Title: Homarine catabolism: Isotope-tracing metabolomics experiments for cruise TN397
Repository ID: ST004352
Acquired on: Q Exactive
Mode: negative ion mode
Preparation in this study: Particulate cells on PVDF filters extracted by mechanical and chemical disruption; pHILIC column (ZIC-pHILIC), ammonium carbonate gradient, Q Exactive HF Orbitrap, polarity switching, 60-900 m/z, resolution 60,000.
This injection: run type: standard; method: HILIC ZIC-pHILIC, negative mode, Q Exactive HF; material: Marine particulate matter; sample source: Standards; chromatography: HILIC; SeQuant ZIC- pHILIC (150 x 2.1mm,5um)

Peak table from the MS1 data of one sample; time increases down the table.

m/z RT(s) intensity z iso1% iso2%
141.0007 644 5.2e4 - - -
126.0300 644 4.1e4 - - -
77.0055 645 7.5e4 - - -
304.1042 645 6.0e4 - - -
117.0200 645 4.9e4 - - -
137.0711 645 3.9e4 - - -
227.0834 645 3.8e4 - - -
306.0870 645 2.3e5 - - -
88.0393 645 1.7e5 - - -
78.9658 645 5.2e4 - - -
76.9869 646 2.7e5 - - -
128.0092 647 5.3e4 - - -
219.0454 648 8.1e4 - - -
93.0448 648 7.0e4 - - -
214.0804 648 6.7e4 - - -
217.0483 650 2.8e5 - - -
244.0676 650 1.8e5 - - -
115.0027 650 5.3e4 - - -
223.0281 650 3.8e4 - - -
257.0340 651 1.4e5 - - -
221.0517 651 1.2e5 - - -
100.9846 652 1.1e5 - - -
203.0532 652 4.7e4 - - -
61.0041 653 7.7e4 - - -
115.0059 653 5.6e4 - - -
337.9065 653 3.9e4 - - -
87.0440 655 2.7e5 - - -
242.1045 655 4.2e4 - - -
140.9647 656 7.8e4 - - -
61.0048 656 4.8e4 - - -
154.9467 657 3.1e5 - - -
61.0268 657 7.8e4 - - -
168.0496 657 4.6e4 - - -
322.1149 657 4.3e4 - - -
76.9902 658 1.8e5 - - -
169.0514 658 5.3e4 - - -
96.0193 658 3.9e4 - - -
126.0299 658 3.9e4 - - -
80.0107 659 5.5e4 - - -
96.9764 660 3.1e5 - - -
95.9750 660 1.3e5 - - -
213.0892 660 7.7e4 - - -
191.0934 660 6.8e4 - - -
93.0277 660 5.8e4 - - -
61.0431 660 4.6e4 - - -
82.0481 660 4.4e4 - - -
155.9462 661 5.7e4 - - -
176.0825 661 4.4e4 - - -
126.0186 662 4.3e4 - - -
139.0616 662 4.1e4 - - -
141.0297 662 3.8e4 - - -
173.9570 664 1.2e5 - - -
115.0026 664 5.3e4 - - -
174.9542 666 8.7e4 - - -
76.9869 667 4.1e5 - - -
212.9378 667 4.4e4 - - -
147.0557 667 4.3e4 - - -
94.9631 667 4.0e4 - - -
143.0354 667 3.9e4 - - -
243.1005 667 3.9e4 - - -
257.0340 668 2.5e5 - - -
232.9247 669 7.1e4 - - -
164.0653 669 6.3e4 - - -
302.9113 669 6.2e4 - - -
77.9685 669 5.3e4 - - -
141.0662 669 4.4e4 - - -
171.9323 669 3.8e5 - - -
122.0350 669 3.7e5 - - -
138.9521 669 2.4e5 - - -
140.9578 669 2.4e5 - - -
282.9249 669 9.1e4 - - -
140.4606 669 7.6e4 - - -
61.0268 669 6.8e4 - - -
151.0506 669 6.6e4 - - -
158.0353 669 4.3e4 - - -
135.0192 669 4.0e4 - - -
158.0545 669 4.0e4 - - -
134.0464 669 4.0e4 - - -
123.0667 669 3.9e4 - - -
280.9292 670 3.8e5 - - -
79.9562 670 3.6e5 - - -
61.0271 670 9.9e4 - - -
196.0625 670 5.2e4 - - -
106.9798 670 5.2e4 - - -
157.0115 670 5.1e4 - - -
191.9752 670 4.4e4 - - -
155.0357 671 5.7e4 - - -
61.0093 671 4.7e4 - - -
178.0617 672 7.6e4 - - -
137.0541 673 4.8e4 - - -
78.9178 673 4.5e4 - - -
200.0574 675 5.2e4 - - -
230.1049 675 4.5e4 - - -
152.9704 676 6.9e4 - - -
206.9523 677 5.9e4 - - -
121.0591 678 4.4e4 - - -
78.9657 678 3.8e4 - - -
76.9869 679 4.8e5 - - -
93.0447 679 5.5e4 - - -
157.0115 679 5.1e4 - - -
176.0574 679 4.8e4 - - -
122.0350 680 4.1e5 - - -
137.0712 680 5.0e4 - - -
188.0936 680 4.8e4 - - -
93.0277 680 4.1e4 - - -
61.0174 681 2.6e5 - - -
169.0977 681 4.8e4 - - -
79.0290 682 8.1e4 - - -
96.0444 682 6.3e4 - - -
169.0515 682 5.6e4 - - -
109.0509 682 4.8e4 - - -
199.0735 682 4.7e4 - - -
116.0343 683 5.0e4 - - -
61.0045 684 8.3e4 - - -
118.0500 685 2.6e5 - - -
158.0303 685 6.7e4 - - -
235.9537 685 5.4e4 - - -
134.9597 686 1.7e5 - - -
194.9056 687 7.9e4 - - -
114.0551 688 6.1e4 - - -
93.0196 688 3.8e4 - - -
97.0397 689 2.7e5 - - -
293.0454 689 1.0e5 - - -
176.0573 689 5.2e4 - - -
251.9887 689 5.0e4 - - -
179.0571 689 4.5e4 - - -
193.9976 690 1.7e5 - - -
327.9837 690 8.2e4 - - -
155.0171 690 5.2e4 - - -
175.9993 691 5.2e4 - - -
160.0701 691 4.1e4 - - -
165.0410 691 4.0e4 - - -
80.0242 691 4.0e4 - - -
101.0597 692 1.8e5 - - -
165.0187 692 1.6e5 - - -
180.0772 692 5.3e4 - - -
211.0735 692 4.9e4 - - -
155.0355 692 4.7e4 - - -
61.0430 692 4.6e4 - - -
123.0667 692 4.1e4 - - -
149.0542 692 3.8e4 - - -
80.9157 693 8.1e4 - - -
176.0824 693 5.5e4 - - -
239.1059 693 4.7e4 - - -
119.0354 693 4.3e4 - - -
155.0205 693 1.7e5 - - -
61.0269 693 9.6e4 - - -
61.0034 693 8.6e4 - - -
227.0808 693 4.3e4 - - -
209.9751 693 4.2e4 - - -
99.0553 693 4.2e4 - - -
143.0354 694 6.3e4 - - -
68.0243 694 4.6e4 - - -
214.0806 695 6.7e4 - - -
229.0845 695 6.0e4 - - -
98.0059 696 2.2e5 - - -
228.0812 697 1.6e5 - - -
61.0367 697 6.4e4 - - -
132.9834 698 2.7e5 - - -
111.0190 699 1.6e5 - - -
61.0108 699 4.8e4 - - -
125.0711 699 4.6e4 - - -
218.1048 699 3.8e4 - - -
157.0612 700 1.3e5 - - -
76.9869 702 4.3e5 - - -
85.0031 702 3.8e4 - - -
191.0934 703 1.0e5 - - -
95.0604 703 7.6e4 - - -
121.0591 703 6.3e4 - - -
141.0297 703 4.7e4 - - -
108.0323 703 4.1e4 - - -
135.0191 703 4.1e4 - - -
179.0570 704 5.0e4 - - -
151.0699 704 4.3e4 - - -
132.9834 705 3.1e5 - - -
139.0617 705 4.2e4 - - -
206.9523 705 7.0e4 - - -
230.1048 705 4.9e4 - - -
176.0459 706 5.1e4 - - -
91.0210 707 2.5e5 - - -
61.0270 707 8.4e4 - - -
61.0050 707 7.0e4 - - -
122.0714 708 4.3e4 - - -
61.0431 709 4.8e4 - - -
94.9632 709 4.1e4 - - -
116.9276 710 1.8e5 - - -
99.0553 711 4.7e4 - - -
123.0303 711 4.7e4 - - -
122.0239 711 4.3e4 - - -
137.0541 711 4.2e4 - - -
146.0716 712 2.5e5 - - -
135.0667 712 2.0e5 - - -
133.0399 712 1.6e5 - - -
179.0570 712 1.5e5 - - -
108.0387 712 1.4e5 - - -
200.0939 712 1.2e5 - - -
225.0894 712 1.2e5 - - -
174.0667 712 9.7e4 - - -
154.0614 712 7.0e4 - - -
199.0622 712 6.5e4 - - -
162.0304 712 5.9e4 - - -
158.0353 712 5.3e4 - - -
172.0511 712 5.0e4 - - -
255.1001 712 5.0e4 - - -
201.0892 712 4.8e4 - - -
172.0704 712 4.7e4 - - -
215.0938 712 4.4e4 - - -
108.0445 712 4.3e4 - - -
164.0654 712 3.8e4 - - -
122.0350 713 4.7e5 - - -
93.0083 713 3.7e5 - - -
116.0244 713 2.2e5 - - -
108.0557 713 1.8e5 - - -
173.0463 713 1.5e5 - - -
92.0324 713 1.0e5 - - -
162.0779 713 9.9e4 - - -
109.0509 713 6.2e4 - - -
93.0195 713 5.2e4 - - -
243.1002 713 4.7e4 - - -
199.0735 713 4.5e4 - - -
186.0255 714 1.0e5 - - -
68.0243 714 6.0e4 - - -
149.0542 714 4.4e4 - - -
147.0557 714 4.3e4 - - -
123.5962 714 4.0e4 - - -
61.0168 715 4.6e5 - - -
61.1149 715 2.6e5 - - -
143.0355 715 6.6e4 - - -
200.0575 715 5.9e4 - - -
265.0798 715 5.4e4 - - -
123.5507 715 3.8e4 - - -
97.0397 716 3.2e5 - - -
138.0301 716 1.3e5 - - -
61.9982 716 1.2e5 - - -
117.0200 716 8.3e4 - - -
176.0573 716 7.5e4 - - -
119.0354 716 6.3e4 - - -
80.0243 716 6.0e4 - - -
96.0193 716 5.3e4 - - -
141.0661 716 4.0e4 - - -
540.0546 717 1.4e5 - - -
141.0007 717 6.0e4 - - -
61.0268 717 7.7e4 - - -
243.0181 718 1.2e5 - - -
188.0937 718 5.9e4 - - -
235.9536 718 5.8e4 - - -
112.0142 718 5.5e4 - - -
97.0033 718 5.4e4 - - -
121.0398 719 2.5e5 - - -
135.0555 719 1.3e5 - - -
213.0892 719 8.5e4 - - -
115.0139 719 7.6e4 - - -
112.0507 719 4.8e4 - - -
664.1082 719 4.6e4 - - -
61.0167 722 4.0e5 - - -
132.9834 723 2.9e5 - - -
93.0198 723 4.4e4 - - -
207.0885 723 4.2e4 - - -
170.0456 726 8.8e4 - - -
85.0032 726 5.0e4 - - -
227.0788 726 4.3e4 - - -
122.0350 728 4.5e5 - - -
128.0344 728 3.4e5 - - -
144.0658 728 1.8e5 - - -
147.0300 728 7.0e4 - - -
147.0556 728 6.9e4 - - -
131.0434 728 5.2e4 - - -
119.0605 729 1.1e5 - - -
228.0364 729 9.3e4 - - -
61.0062 729 7.5e4 - - -
139.0255 729 7.2e4 - - -
149.0542 729 6.0e4 - - -
243.1001 729 5.0e4 - - -
88.0393 729 4.5e5 - - -
102.0550 729 2.1e5 - - -
169.0977 729 4.1e4 - - -
122.0714 730 5.9e4 - - -
237.0894 730 4.2e4 - - -
80.0107 731 4.0e4 - - -
78.9658 732 4.0e4 - - -
137.0541 733 5.1e4 - - -
191.9818 734 8.5e4 - - -
140.0180 735 7.6e4 - - -
61.9960 736 4.5e5 - - -
185.0828 736 8.1e4 - - -
138.0191 736 8.0e4 - - -
135.0303 737 1.2e5 - - -
61.0268 737 9.0e4 - - -
117.0448 737 6.7e4 - - -
85.0396 737 6.2e4 - - -
96.0444 737 6.0e4 - - -
199.0735 737 5.9e4 - - -
229.0843 737 5.8e4 - - -
132.0388 737 5.2e4 - - -
119.0353 737 4.8e4 - - -
78.9177 737 4.6e4 - - -
118.0037 737 4.5e4 - - -
123.0303 737 4.4e4 - - -
84.0080 738 2.1e5 - - -
115.0503 738 6.4e4 - - -
112.0142 738 4.4e4 - - -
121.0591 739 4.4e4 - - -
115.0027 740 4.3e4 - - -
206.1032 741 4.4e4 - - -
213.0890 741 9.7e4 - - -
132.0295 741 4.6e4 - - -
176.0459 741 4.6e4 - - -
235.9537 741 4.2e4 - - -
150.9586 743 3.9e4 - - -
117.0032 744 5.1e4 - - -
268.1041 745 5.9e4 - - -
146.0465 745 3.9e4 - - -
77.9685 745 3.9e4 - - -
172.0511 746 5.1e4 - - -
191.9753 746 5.1e4 - - -
142.0501 747 4.7e4 - - -
155.0356 748 6.7e4 - - -
61.0269 748 6.3e4 - - -
157.0115 748 4.2e4 - - -
168.0409 748 4.1e4 - - -
117.0191 749 9.2e4 - - -
116.0707 751 5.2e4 - - -
258.0323 751 4.9e4 - - -
200.0413 752 1.1e5 - - -
80.0107 752 4.0e4 - - -
61.0024 753 1.7e5 - - -
129.0548 753 5.2e4 - - -
61.0167 753 4.4e5 - - -
114.0551 753 4.6e4 - - -
99.0077 753 4.0e4 - - -
176.0572 754 7.0e4 - - -
149.0542 754 6.3e4 - - -
76.9869 755 4.8e5 - - -
93.0194 755 8.3e4 - - -
185.0463 755 5.5e4 - - -
134.0351 756 4.5e5 1 10 -
87.0189 756 9.8e4 - - -
179.0570 756 8.6e4 - - -
68.0243 756 8.4e4 - - -
112.0142 756 7.5e4 - - -
147.0557 756 5.5e4 - - -
141.0661 756 5.4e4 - - -
123.0303 756 5.3e4 - - -
230.1047 756 5.3e4 - - -
93.0277 756 4.7e4 - - -
131.0435 756 4.6e4 - - -
255.1005 756 4.4e4 - - -
61.0059 756 4.4e4 - - -
176.0459 756 4.2e4 - - -
162.0303 756 4.2e4 - - -
149.0348 756 3.8e4 - - -
210.0593 757 1.3e5 - - -
662.1034 757 1.1e5 - - -
61.0360 757 9.7e4 - - -
213.0889 757 7.0e4 - - -
237.0896 757 5.8e4 - - -
180.0774 757 5.1e4 - - -
80.0243 757 4.3e4 - - -
115.0503 757 4.1e4 - - -
128.0092 757 4.0e4 - - -
199.0734 757 3.9e4 - - -
96.0193 758 5.9e4 - - -
61.0099 758 5.9e4 - - -
112.9982 759 1.4e5 - - -
172.9763 759 7.7e4 - - -
158.0546 760 4.3e4 - - -
156.9426 760 3.8e4 - - -
112.0394 762 5.0e5 1 8 -
98.0237 762 3.5e5 - - -
61.0268 762 7.9e4 - - -
93.0196 762 7.4e4 - - -
93.0335 763 2.2e5 - - -
86.5156 763 1.0e5 - - -
214.0206 763 9.7e4 - - -
215.0740 763 9.3e4 - - -
80.9158 763 5.9e4 - - -
135.9442 764 1.6e5 - - -
214.0806 764 8.3e4 - - -
205.1595 764 6.1e4 - - -
94.9632 764 3.9e4 - - -
102.9877 764 3.8e4 - - -
116.9275 764 2.2e5 - - -
132.0195 766 7.5e4 - - -
83.9931 766 4.1e4 - - -
172.0510 766 3.9e4 - - -
61.0168 767 4.7e5 - - -
199.0735 767 5.5e4 - - -
211.0735 767 4.8e4 - - -
558.0651 768 1.0e5 - - -
61.0049 768 8.6e4 - - -
61.0270 768 8.3e4 - - -
243.1000 768 6.1e4 - - -
93.0276 768 5.9e4 - - -
103.0390 768 5.0e4 - - -
165.0409 768 5.0e4 - - -
112.9846 768 4.0e4 - - -
135.0384 769 4.5e4 - - -
177.0413 769 4.4e4 - - -
156.9424 771 4.2e4 - - -
191.9752 772 7.0e4 - - -
